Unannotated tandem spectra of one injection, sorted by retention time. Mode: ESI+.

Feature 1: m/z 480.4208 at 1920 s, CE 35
MZ|RA
377.2863|79
420.8268|69
433.8326|30
435.1113|50
435.8741|87
438.9214|27
445.1835|33
462.2746|100
463.7542|56
465.4463|76

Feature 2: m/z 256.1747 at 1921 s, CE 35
MZ|RA
123.9768|2
131.1410|2
156.1281|2
215.0290|3
238.1711|19
239.1149|100

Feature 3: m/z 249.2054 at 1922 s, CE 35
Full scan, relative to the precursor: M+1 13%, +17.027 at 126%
MZ|RA
100.9607|6
114.9173|35
116.8793|15
132.8652|2
172.9425|100
175.0427|7
191.1420|2
193.2005|3
203.0870|1
208.0605|1
220.8604|2
231.0789|14

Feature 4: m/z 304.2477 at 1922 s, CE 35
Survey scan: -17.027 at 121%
MZ|RA
110.8603|2
121.0609|3
181.0838|2
198.9704|7
202.9393|1
214.0800|1
216.0672|2
218.7758|4
222.7459|6
226.2209|2
247.9125|1
258.1586|5
258.9878|12
262.9027|100
263.9705|9
271.9279|4
276.8652|3
282.0050|2
285.9138|20
286.7765|85

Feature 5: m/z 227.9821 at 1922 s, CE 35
MZ|RA
135.1243|1
165.0861|1
180.9737|1
186.9542|100
204.2436|1
209.1782|3
210.1121|4

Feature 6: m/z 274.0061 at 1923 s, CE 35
MZ|RA
90.9000|11
149.0613|23
163.0474|28
170.9218|15
177.0252|12
178.1961|10
186.9766|10
190.0184|8
191.1809|8
200.9496|12
202.1354|17
213.0880|22
214.9343|10
216.1896|32
217.1554|28
228.0060|23
231.2341|8
232.1620|21
233.0025|100
245.2175|14
246.1499|23
258.3044|41

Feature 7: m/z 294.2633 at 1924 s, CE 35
MZ|RA
172.9059|1
231.0805|1
249.0247|100
252.8927|2
265.7111|1
276.0475|3
277.0146|1

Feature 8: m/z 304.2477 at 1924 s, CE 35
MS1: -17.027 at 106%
MZ|RA
144.1009|2
185.0219|2
189.1241|2
199.0661|11
201.0188|2
218.0021|2
219.0423|1
226.9077|2
229.7679|3
240.9937|6
257.9720|3
258.9197|9
262.8748|100
263.8560|2
271.8665|2
274.3014|2
277.0763|2
280.8329|2
281.8004|2
286.3107|64
286.9431|45
296.1468|2

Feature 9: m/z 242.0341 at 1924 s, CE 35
MZ|RA
95.0230|10
97.0710|4
121.0293|4
127.1596|5
139.0297|8
142.1239|3
149.1719|8
163.1557|9
165.1745|4
171.1091|3
177.1387|7
183.1311|3
196.1002|14
198.0431|3
200.8654|100
205.1183|14
206.9181|3
213.8779|9
223.1258|25
224.2627|35
224.9997|5
226.8920|3

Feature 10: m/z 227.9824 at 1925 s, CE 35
MZ|RA
121.0864|1
169.0364|1
186.9256|100
209.2095|6
210.1166|6

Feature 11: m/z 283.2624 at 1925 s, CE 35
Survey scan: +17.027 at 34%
MZ|RA
82.9400|3
95.0454|16
97.0288|10
98.8884|4
107.0281|5
109.0776|12
111.0593|3
121.0535|12
123.0448|4
125.0012|4
134.9998|25
137.0773|4
149.1185|19
163.2092|8
165.1301|7
177.1152|7
191.1530|6
199.1699|5
242.0373|4
247.1630|54
265.2014|100
266.9391|7

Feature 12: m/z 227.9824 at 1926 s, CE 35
MZ|RA
120.9425|2
130.1105|1
186.8607|100
191.2250|3
209.1167|6
210.0795|5

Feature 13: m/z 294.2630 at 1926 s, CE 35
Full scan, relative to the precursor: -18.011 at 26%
MZ|RA
115.0721|1
173.0025|2
230.9650|2
248.9791|100
253.1074|1
275.9431|3
276.9030|1

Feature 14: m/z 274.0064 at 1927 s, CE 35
MZ|RA
107.1276|5
119.0653|4
166.9204|4
177.0020|5
178.9555|8
185.0131|8
186.0890|4
189.1704|26
191.0885|4
203.1688|42
217.0366|27
228.1034|26
229.9787|7
231.0379|8
232.8192|27
242.1912|19
256.2382|100
259.1143|10

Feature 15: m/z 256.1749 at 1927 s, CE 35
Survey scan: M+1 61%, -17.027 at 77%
MZ|RA
130.0278|5
215.1186|3
232.8165|1
238.1835|10
239.1196|100

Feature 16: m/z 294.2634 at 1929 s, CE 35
MZ|RA
172.8193|2
230.9427|2
249.0800|100
252.9417|3
276.0600|2

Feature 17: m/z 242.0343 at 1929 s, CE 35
MZ|RA
83.8776|2
95.9516|6
97.1263|2
106.8982|4
108.9397|6
111.0170|5
120.9395|3
123.0591|3
133.0074|2
135.1018|5
141.0826|2
148.1827|2
159.0442|2
164.1405|4
170.1080|4
182.0477|2
200.8145|100
206.0208|11
210.2089|2
218.7912|9
223.0774|26
224.1851|63

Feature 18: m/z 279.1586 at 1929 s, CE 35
MZ|RA
98.9174|1
109.0759|2
144.9205|1
149.0369|27
167.0221|5
177.1915|2
201.0818|2
203.1394|4
204.8798|100
221.1776|5
223.1267|2
233.0880|2
234.9625|2
237.1564|2
237.7833|5
251.1641|2
256.0489|2
261.0601|17

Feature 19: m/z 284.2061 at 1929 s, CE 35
MZ|RA
239.1047|100
265.8868|2

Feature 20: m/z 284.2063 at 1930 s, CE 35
MZ|RA
134.9226|1
239.1595|100
248.3016|1
267.1475|1

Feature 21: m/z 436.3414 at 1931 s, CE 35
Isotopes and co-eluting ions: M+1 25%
MZ|RA
148.9966|1
150.1190|1
233.1528|1
261.3026|2
280.1351|1
289.3620|2
380.9520|1
390.7844|8
392.0132|100
393.2547|1
400.9380|2
419.1180|3
421.2333|2

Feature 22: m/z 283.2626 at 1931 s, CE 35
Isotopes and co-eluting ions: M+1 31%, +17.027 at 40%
MZ|RA
82.9175|3
84.9289|3
94.9606|21
97.0099|4
109.0454|15
121.0144|12
123.0386|7
124.9536|5
135.0528|14
137.0592|6
149.1758|16
151.0775|4
163.0106|12
164.9674|6
169.0614|4
177.0369|8
191.0740|12
225.0694|5
241.2887|6
247.2233|43
265.2660|100
267.1656|5

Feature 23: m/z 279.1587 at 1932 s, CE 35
MZ|RA
95.1014|3
100.9624|2
138.9710|2
149.0331|23
160.9913|2
165.0944|1
166.8952|9
174.9473|2
200.8710|1
202.0092|1
203.1065|4
204.8174|100
209.0110|2
218.9694|1
219.9711|2
223.0406|5
233.1034|1
251.0935|3
252.2421|1
261.1656|12
263.8484|1
276.8996|1

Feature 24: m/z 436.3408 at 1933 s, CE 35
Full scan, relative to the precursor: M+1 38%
MZ|RA
149.0683|5
166.9593|2
260.1414|3
260.9484|2
278.9253|2
390.3736|10
391.0994|100
418.2120|1
419.1320|2

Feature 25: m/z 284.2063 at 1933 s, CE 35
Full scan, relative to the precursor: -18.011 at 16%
MZ|RA
223.1331|1
239.1143|100
248.2971|1
266.3216|3

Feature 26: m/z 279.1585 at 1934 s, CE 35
MZ|RA
113.0089|1
147.1205|2
149.0841|29
163.1937|1
166.9081|12
182.8586|1
201.1737|2
204.9706|100
219.1123|2
232.9925|3
235.2195|3
236.1526|1
238.0103|3
243.1868|2
251.1698|4
261.0162|21
261.9592|3

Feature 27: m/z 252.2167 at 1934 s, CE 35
MZ|RA
135.9068|2
150.9401|3
191.9791|1
205.9632|3
207.0468|100
210.9100|16
225.2558|1
228.9427|3
234.0177|11
235.2128|3
235.8978|2
236.9361|3

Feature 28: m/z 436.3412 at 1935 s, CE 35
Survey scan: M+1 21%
MZ|RA
148.8712|4
260.3024|2
279.0855|1
390.3026|6
391.0668|100
419.0566|2

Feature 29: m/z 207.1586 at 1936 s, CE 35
MZ|RA
88.9746|22
94.8634|1
101.0628|3
106.9988|3
118.9911|1
122.8797|2
133.0274|57
145.0597|35
149.0456|2
151.0629|100
160.9100|3
163.0433|2
164.8918|2
165.9056|2
178.8217|1
189.0912|16

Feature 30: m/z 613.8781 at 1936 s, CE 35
MZ|RA
268.0833|66
299.0946|100
458.1208|71
498.4867|96
516.1161|88
539.8139|50
540.4915|49
568.2485|97
596.2299|88

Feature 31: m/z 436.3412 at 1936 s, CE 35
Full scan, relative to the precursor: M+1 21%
MZ|RA
149.8903|1
166.8101|1
266.8244|2
339.1853|1
355.2106|3
360.1578|2
391.2821|44
392.1554|100
395.8314|2
409.4318|2
419.0997|6

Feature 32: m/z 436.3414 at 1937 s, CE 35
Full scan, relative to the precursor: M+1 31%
MZ|RA
149.0061|2
260.8186|2
278.8124|3
390.9554|100

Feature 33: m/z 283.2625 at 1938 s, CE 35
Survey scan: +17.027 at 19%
MZ|RA
81.0417|3
95.0337|11
97.0779|6
109.0982|13
111.1333|4
120.9529|7
123.1271|5
135.1175|16
137.0340|6
149.0759|15
155.0567|5
164.9212|4
169.0109|4
177.2056|5
191.2064|5
198.8243|4
213.0443|4
227.1989|5
240.9644|4
247.2918|33
265.2038|100
267.1785|6

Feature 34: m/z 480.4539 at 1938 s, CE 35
MZ|RA
207.9395|77
310.1680|27
352.0070|64
368.1024|42
399.1094|100
419.3508|20
438.8590|29
439.9030|33
451.8102|24
459.9376|38
462.4017|65
463.2125|72
471.5695|20

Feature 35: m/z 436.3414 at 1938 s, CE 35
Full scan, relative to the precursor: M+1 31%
MZ|RA
150.1295|1
261.7258|6
275.0070|3
279.9218|1
355.0587|4
369.1776|1
376.3065|1
390.6598|5
391.9490|100
392.7133|1
395.9444|2
408.3273|2
418.6770|2
419.7002|4

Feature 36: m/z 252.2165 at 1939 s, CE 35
MZ|RA
117.0957|1
129.1612|1
133.0891|1
150.9504|3
169.8382|2
176.1654|2
181.9290|2
194.1893|1
196.1540|3
207.1516|100
210.9644|14
233.9883|17
235.0931|4

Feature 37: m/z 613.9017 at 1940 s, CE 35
MZ|RA
221.8649|59
521.6528|80
567.3792|100
576.7368|34
596.0992|53

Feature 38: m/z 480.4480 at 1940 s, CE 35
MZ|RA
220.9587|88
305.3019|68
348.1981|41
352.1984|30
380.7015|35
396.2411|70
421.0653|28
462.9732|100

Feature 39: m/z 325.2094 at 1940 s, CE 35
MZ|RA
212.0538|2
213.0324|4
268.1606|40
269.2435|100
278.9316|2
279.9211|3
283.0345|1
306.6670|2
307.3595|1

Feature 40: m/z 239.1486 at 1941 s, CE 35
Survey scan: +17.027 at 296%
MZ|RA
88.9617|35
108.9345|1
125.0374|1
132.9985|100
151.0640|8
177.0554|22
195.1033|8
197.9108|5
203.1669|3
221.1261|10

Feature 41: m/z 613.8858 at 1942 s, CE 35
MZ|RA
249.0015|40
371.0994|84
371.9568|100
502.0186|51
517.9375|36

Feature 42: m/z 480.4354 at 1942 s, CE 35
MZ|RA
278.2659|44
283.3382|24
284.8289|17
331.1142|49
368.1814|41
397.0420|22
408.7392|49
422.2947|36
434.1010|100
439.0306|65
448.4306|36
450.0904|55
462.4173|92
463.0757|35
464.3577|52

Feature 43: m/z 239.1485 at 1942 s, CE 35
MZ|RA
89.0086|35
109.1225|1
119.0438|1
132.9853|100
151.0844|9
177.0079|22
181.1242|1
194.9988|12
197.0930|1
197.8722|6
203.1224|3
221.0819|10

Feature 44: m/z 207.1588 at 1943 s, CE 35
MZ|RA
88.9861|19
100.8925|1
107.0853|2
119.1196|2
122.9836|1
132.9316|48
145.0179|26
146.9959|1
149.1493|2
151.0370|100
161.0143|1
163.1375|2
165.0141|1
166.1026|2
188.9840|9

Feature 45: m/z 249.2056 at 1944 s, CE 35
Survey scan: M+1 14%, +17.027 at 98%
MZ|RA
97.0457|2
100.9544|4
114.8739|31
116.9182|12
132.8540|2
159.0700|2
173.0160|100
175.2251|6
189.1384|2
193.0072|4
203.0533|2
207.9002|2
221.1545|1
230.9933|10

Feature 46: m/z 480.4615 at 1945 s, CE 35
MZ|RA
376.3917|13
380.1220|23
380.8208|17
407.3587|19
420.8875|29
432.0907|44
435.4815|15
439.0546|80
444.0410|50
444.7802|27
448.7505|12
450.9607|26
456.3898|46
462.2177|28
463.0195|100
471.9049|57

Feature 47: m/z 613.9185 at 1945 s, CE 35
MZ|RA
359.2899|100
554.9039|27
578.5809|57
583.4760|62
595.4935|42

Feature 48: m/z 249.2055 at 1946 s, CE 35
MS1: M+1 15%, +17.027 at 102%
MZ|RA
96.9268|1
100.8922|7
114.8906|32
117.0226|11
132.9911|3
134.9247|1
173.1241|100
174.2142|1
174.9629|7
193.0615|2
203.0340|3
213.1249|1
221.2643|2
231.1214|11

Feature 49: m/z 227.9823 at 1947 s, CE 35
MZ|RA
80.9803|2
109.0356|1
120.9271|1
135.1269|2
149.0608|2
165.0606|2
182.8532|2
186.8917|100
191.2150|4
200.0172|2
209.0493|6
210.0643|7
211.0968|2

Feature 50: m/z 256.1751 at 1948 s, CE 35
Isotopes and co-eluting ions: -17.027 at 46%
MZ|RA
130.0788|5
210.1474|1
210.8856|2
215.1683|2
220.2432|1
238.0729|15
239.2188|100

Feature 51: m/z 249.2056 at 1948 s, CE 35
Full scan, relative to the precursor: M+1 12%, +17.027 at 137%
MZ|RA
100.9158|6
114.9245|34
116.9915|11
132.9663|1
173.0073|100
174.9621|9
189.0531|1
193.1576|2
203.1606|2
213.2595|1
220.9616|1
231.0742|8

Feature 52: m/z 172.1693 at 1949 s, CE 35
MZ|RA
56.9466|5
59.9842|1
71.9828|3
77.9669|1
87.9850|7
89.0664|15
89.8904|11
99.8726|3
101.0872|3
102.1201|4
111.0063|4
113.1483|1
113.9677|2
116.0131|24
125.9869|6
127.1128|2
130.1509|19
130.9593|100
148.9588|5
153.1902|1
154.0083|12
155.0720|6

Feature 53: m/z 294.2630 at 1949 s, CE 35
MZ|RA
218.1501|1
249.0251|100
253.0020|2
276.0760|3
277.1619|1

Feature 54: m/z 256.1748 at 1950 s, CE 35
MZ|RA
102.0405|2
130.1100|6
131.1508|3
200.0889|2
215.1716|2
220.1281|3
224.1441|2
238.1333|15
239.0990|100

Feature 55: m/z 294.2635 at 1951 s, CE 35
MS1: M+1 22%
MZ|RA
173.1898|2
193.8761|1
231.0738|2
249.0557|100
276.1155|5

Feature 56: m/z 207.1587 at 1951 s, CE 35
MZ|RA
88.9570|20
107.0243|2
118.9757|1
123.0652|2
133.0153|49
145.0084|27
150.9462|100
161.1173|1
163.0027|1
166.0873|2
178.9935|2
189.0941|12
191.1514|1

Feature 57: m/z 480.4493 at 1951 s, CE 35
MZ|RA
251.1718|41
301.9105|49
363.8094|43
399.3157|74
425.1339|100
462.3731|40
464.1099|59
469.4767|68
472.2314|42
478.7870|34

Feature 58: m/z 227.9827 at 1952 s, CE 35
MZ|RA
94.9395|2
135.0045|2
182.0530|1
185.2208|2
186.8372|100
191.1923|2
192.1118|1
209.1868|9
210.1811|8
210.9842|2

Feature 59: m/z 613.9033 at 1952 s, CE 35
MZ|RA
358.0695|27
496.1727|16
552.6818|58
554.7949|100
556.0154|28
580.1765|36
598.8285|22

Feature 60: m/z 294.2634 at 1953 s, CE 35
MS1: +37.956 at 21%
MZ|RA
173.0681|1
249.1078|100
252.9813|3
258.2351|1
275.8947|6
276.9648|2
287.8518|1

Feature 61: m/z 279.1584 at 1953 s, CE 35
MZ|RA
94.9534|4
116.9784|1
148.9589|32
167.0612|8
174.9785|1
178.9858|2
201.1971|2
205.0153|100
210.9685|1
218.9064|1
220.0879|2
221.1062|4
223.1503|2
232.8595|2
243.1741|2
251.1337|1
261.2167|13

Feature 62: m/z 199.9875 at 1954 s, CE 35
MZ|RA
69.0173|2
83.0810|2
92.9952|1
97.0385|2
97.9608|1
108.0998|1
110.9311|2
111.9425|3
136.1679|1
143.0563|1
158.8232|100
176.8637|1
180.9949|2
182.0338|6

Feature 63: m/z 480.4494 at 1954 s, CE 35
MZ|RA
346.1956|46
368.0359|38
389.0742|16
393.0863|30
416.2477|49
434.6898|16
436.9740|15
438.8787|100
444.6839|44
453.0512|24
462.0918|92
463.2428|29

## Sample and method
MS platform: LTQ-FT (Thermo Fisher Scientific)
Run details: blank or medium control
Title: LC-MS analysis of parsley
